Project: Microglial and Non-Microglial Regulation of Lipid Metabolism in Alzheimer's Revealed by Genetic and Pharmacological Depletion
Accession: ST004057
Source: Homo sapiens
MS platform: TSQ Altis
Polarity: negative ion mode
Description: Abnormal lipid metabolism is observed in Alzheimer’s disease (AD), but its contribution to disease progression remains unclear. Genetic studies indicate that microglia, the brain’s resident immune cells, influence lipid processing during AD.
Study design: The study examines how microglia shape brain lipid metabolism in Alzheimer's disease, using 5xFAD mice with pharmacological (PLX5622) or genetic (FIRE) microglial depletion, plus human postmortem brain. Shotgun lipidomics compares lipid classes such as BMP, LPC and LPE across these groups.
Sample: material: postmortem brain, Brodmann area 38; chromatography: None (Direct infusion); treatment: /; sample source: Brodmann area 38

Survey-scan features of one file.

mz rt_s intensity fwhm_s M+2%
606.9 3 5.1e4 6 -
669.9 4 4.1e4 16 -
838.5 5 6.2e4 6 -
690.3 5 2.7e4 4 -
912.7 5 2.4e4 5 -
741.4 5 2.1e4 7 -
798.1 6 2.9e4 6 -
897.2 6 2.7e4 3 -
619.4 6 2.6e4 4 -
796.3 6 5.8e4 10 -
922.6 6 4.6e4 26 -
780.3 6 4.4e4 3 -
713.5 6 4.0e4 7 -
750.2 7 5.8e4 5 -
721.0 7 5.0e4 15 -
644.5 7 3.5e4 10 -
738.9 7 3.4e4 10 -
706.8 7 3.3e4 6 -
661.3 7 3.2e4 5 -
951.2 7 2.4e4 4 -
763.9 8 5.0e4 5 -
942.5 8 3.9e4 10 -
912.5 8 3.4e4 31 -
875.8 8 3.4e4 10 -
739.9 8 2.8e4 13 -
909.4 8 2.0e4 4 -
696.9 9 5.6e4 6 -
888.8 9 5.2e4 6 -
879.7 9 5.0e4 10 -
675.5 9 5.0e4 6 -
746.8 9 4.7e4 8 -
899.8 9 4.1e4 26 -
705.5 9 4.1e4 11 -
906.8 9 2.3e4 6 -
604.1 9 2.3e4 7 -
974.0 9 2.1e4 10 -
762.0 10 4.7e4 8 -
758.9 10 4.0e4 11 -
869.4 10 3.2e4 16 -
678.2 10 6.5e4 5 -
